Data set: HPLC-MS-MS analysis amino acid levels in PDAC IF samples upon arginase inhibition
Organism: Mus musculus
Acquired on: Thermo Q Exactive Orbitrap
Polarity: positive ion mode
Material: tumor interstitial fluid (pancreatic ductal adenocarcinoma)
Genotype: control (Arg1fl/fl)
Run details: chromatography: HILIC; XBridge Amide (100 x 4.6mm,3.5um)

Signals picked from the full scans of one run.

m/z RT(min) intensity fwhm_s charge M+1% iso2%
177.0605 11.79 6.8e4 24 - - -
273.9782 11.79 6.6e4 25 - - -
359.1483 11.79 6.6e4 22 - - -
155.0787 11.79 5.5e4 27 - - -
171.0526 11.79 5.4e4 22 - - -
202.0437 11.79 5.2e4 27 - - -
193.0348 11.79 4.9e4 30 - - -
214.6467 11.79 4.9e4 28 - - -
146.1174 11.79 4.5e4 84 - - -
135.1011 11.79 4.4e4 30 - - -
229.0945 11.79 4.0e4 12 - - -
137.0457 11.79 3.7e4 84 - - -
338.1426 11.79 2.8e4 13 - - -
322.1687 11.79 2.5e4 18 - - -
240.0651 11.79 2.5e4 76 - - -
162.0897 11.81 7.9e5 25 - - -
323.1728 11.81 5.5e5 22 1 5 -
121.0873 11.81 3.9e5 31 - - -
140.1261 11.81 2.7e5 21 - - -
205.1543 11.81 2.5e5 36 - - -
121.1004 11.81 2.5e5 34 - - -
122.1090 11.81 1.7e5 15 - - -
140.0630 11.81 9.6e4 25 - - -
278.2047 11.81 8.7e4 19 - - -
375.1221 11.81 8.5e4 19 - - -
134.0939 11.81 7.8e4 28 - - -
180.0618 11.81 6.9e4 22 - - -
437.1226 11.81 5.1e4 27 - - -
123.1032 11.81 4.8e4 18 - - -
139.1232 11.81 4.3e4 16 - - -
122.0478 11.81 4.2e4 27 - - -
335.9778 11.81 4.1e4 18 - - -
218.0175 11.81 3.3e4 18 - - -
317.1638 11.81 3.2e4 16 - - -
75.0634 11.81 3.0e4 107 - - -
462.2728 11.81 2.9e4 16 - - -
435.0598 11.81 2.8e4 7 - - -
122.0891 11.84 3.8e5 33 - - -
140.1183 11.84 1.6e5 15 - - -
122.0931 11.84 1.5e5 19 - - -
122.0722 11.84 1.0e5 21 - - -
104.0867 11.84 8.2e4 27 - - -
133.1332 11.84 8.1e4 27 - - -
428.2857 11.84 7.3e4 21 - - -
212.1603 11.84 4.4e4 18 - - -
140.1362 11.84 4.4e4 37 - - -
138.1156 11.84 4.3e4 7 - - -
140.2835 11.84 3.6e4 16 - - -
321.1302 11.84 3.3e4 24 - - -
139.9146 11.84 2.8e4 56 - - -
309.1649 11.84 2.7e4 13 - - -
119.0602 11.84 2.4e4 10 - - -
137.1035 11.86 6.8e5 6 1 9 -
134.1004 11.86 6.0e5 30 - - -
198.1608 11.86 2.1e5 34 - - -
361.1277 11.86 1.2e5 21 - - -
281.1266 11.86 1.1e5 25 - - -
163.1109 11.86 9.3e4 31 - - -
141.1118 11.86 7.8e4 28 - - -
138.1016 11.86 7.6e4 22 - - -
456.1556 11.86 6.2e4 22 - - -
377.1012 11.86 6.1e4 21 - - -
456.2545 11.86 4.4e4 13 - - -
260.0666 11.86 4.4e4 30 - - -
258.1098 11.86 3.7e4 45 - - -
399.1018 11.86 2.5e4 9 - - -
121.0941 11.89 7.3e5 33 - - -
200.0455 11.89 6.2e5 33 - - -
70.0652 11.89 4.4e5 54 - - -
199.1426 11.89 1.4e5 31 - - -
139.3364 11.89 1.3e5 15 - - -
140.8844 11.89 1.3e5 18 - - -
133.0918 11.89 6.7e4 21 - - -
421.1484 11.89 5.2e4 30 - - -
121.4581 11.89 4.6e4 21 - - -
122.7155 11.89 4.2e4 21 - - -
355.1192 11.89 3.7e4 16 - - -
409.1819 11.89 3.3e4 10 - - -
256.0121 11.89 3.3e4 27 - - -
79.0430 11.89 2.9e4 12 - - -
153.0654 11.89 2.9e4 12 - - -
74.0722 11.91 1.2e5 40 - - -
190.1376 11.91 5.8e4 31 - - -
93.0991 11.91 5.1e4 18 - - -
123.0884 11.91 4.7e4 30 - - -
138.0913 11.91 4.2e4 51 - - -
268.1627 11.91 3.6e4 19 - - -
444.4035 11.91 3.3e4 49 - - -
247.1777 11.91 3.2e4 21 - - -
174.1234 11.91 3.2e4 15 - - -
140.1280 11.94 2.0e5 25 - - -
122.1094 11.94 1.5e5 16 - - -
139.3388 11.94 9.4e4 22 - - -
91.0835 11.94 6.2e4 36 - - -
140.0802 11.94 3.9e4 36 - - -
138.1154 11.94 3.8e4 15 - - -
134.1174 11.94 3.3e4 30 - - -
117.1022 11.94 2.9e4 18 - - -
236.1489 11.94 2.5e4 7 - - -
133.1050 11.96 2.0e5 7 - - -
140.0903 11.96 2.0e5 22 - - -
140.8826 11.96 8.8e4 16 - - -
261.1999 11.96 8.3e4 22 - - -
155.1324 11.96 6.4e4 27 - - -
152.0701 11.96 3.6e4 36 - - -
206.1578 11.96 3.2e4 25 - - -
275.9754 11.96 2.6e4 31 - - -
147.1060 11.98 1.6e5 16 - - -
147.1040 11.98 7.2e4 10 - - -
140.1374 11.98 3.5e4 12 - - -
140.1543 12.01 3.8e4 36 - - -
122.0387 12.03 4.3e4 18 - - -
183.9590 12.03 3.4e4 9 - - -
139.9334 12.03 2.6e4 13 - - -
154.1297 12.06 1.6e5 31 - - -
136.1000 12.06 1.0e5 28 - - -
147.1205 12.06 7.5e4 27 - - -
252.1439 12.06 5.3e4 37 - - -
171.1123 12.06 4.7e4 13 - - -
324.2274 12.06 4.1e4 28 - - -
177.1090 12.06 4.1e4 31 - - -
130.0901 12.06 4.0e4 25 - - -
155.1352 12.06 3.4e4 13 - - -
488.3566 12.06 3.3e4 9 - - -
352.1586 12.06 2.9e4 37 - - -
260.1966 12.08 5.2e5 24 - - -
140.0879 12.08 1.4e5 12 - - -
368.1920 12.08 6.1e4 30 - - -
294.2272 12.08 6.1e4 22 - - -
262.0504 12.08 4.1e4 7 - - -
193.0826 12.08 3.5e4 24 - - -
183.1201 12.08 2.9e4 21 - - -
186.3057 12.08 2.5e4 7 - - -
161.0919 12.08 2.5e4 9 - - -
184.1299 12.11 5.0e5 28 - - -
207.1088 12.11 4.8e5 31 - - -
223.0827 12.11 4.0e5 33 - - -
148.1097 12.11 2.2e5 34 - - -
286.2131 12.11 2.0e5 24 - - -
207.0503 12.11 1.7e5 31 - - -
191.0763 12.11 1.7e5 31 - - -
122.1017 12.11 1.1e5 34 - - -
190.1565 12.11 7.5e4 21 - - -
215.0645 12.11 7.0e4 33 - - -
199.0907 12.11 6.5e4 31 - - -
368.1323 12.11 4.4e4 24 - - -
222.0981 12.11 3.3e4 12 - - -
126.0912 12.11 3.1e4 16 - - -
160.1803 12.11 2.8e4 9 - - -
138.0484 12.11 2.5e4 15 - - -
154.1234 12.13 6.5e5 34 - - -
185.1356 12.13 2.7e5 28 - - -
147.1187 12.13 1.9e5 27 - - -
167.1033 12.13 1.1e5 22 - - -
155.1334 12.13 9.9e4 19 - - -
137.1163 12.13 8.7e4 30 - - -
330.1771 12.13 8.5e4 19 - - -
189.1677 12.13 7.6e4 10 - - -
189.1507 12.13 6.2e4 22 - - -
157.1309 12.13 4.8e4 33 - - -
223.0242 12.13 4.8e4 21 - - -
163.1074 12.13 4.0e4 19 - - -
240.0379 12.13 3.4e4 33 - - -
153.0645 12.13 2.9e4 45 - - -
291.1798 12.13 2.5e4 30 - - -
84.0807 12.16 5.3e5 43 1 7 -
185.1338 12.16 1.6e5 28 - - -
147.1175 12.16 1.3e5 30 - - -
169.0941 12.16 1.0e5 27 - - -
122.1026 12.16 1.0e5 9 - - -
185.1406 12.16 6.8e4 22 - - -
147.1225 12.16 4.9e4 19 - - -
144.1379 12.16 4.6e4 21 - - -
147.1326 12.16 4.4e4 27 - - -
301.1686 12.16 3.3e4 27 - - -
245.0647 12.18 6.6e4 33 - - -
140.0521 12.18 5.6e4 16 - - -
185.1432 12.18 4.0e4 18 - - -
101.1072 12.18 3.8e4 36 - - -
346.1505 12.18 3.8e4 22 - - -
131.0835 12.18 3.4e4 39 - - -
225.0808 12.18 3.4e4 28 - - -
89.0912 12.21 3.5e4 35 - - -
138.1149 12.21 2.9e4 22 - - -
144.1017 12.23 1.0e5 31 - - -
122.1114 12.23 3.9e4 8 - - -
105.1103 12.23 3.0e4 58 - - -
123.0551 12.26 7.5e5 35 - - -
121.0941 12.26 4.0e5 21 - - -
185.1550 12.26 4.6e4 25 - - -
167.1173 12.26 4.1e4 31 - - -
162.1256 12.26 4.0e4 16 - - -
470.1444 12.26 2.7e4 10 - - -
420.3181 12.26 2.7e4 25 - - -
103.0865 12.26 2.5e4 15 - - -
189.1683 12.28 5.3e4 10 - - -
122.0718 12.28 3.5e4 31 - - -
223.2729 12.28 3.1e4 36 - - -
369.2485 12.31 2.4e5 25 - - -
139.1231 12.31 3.7e4 10 - - -
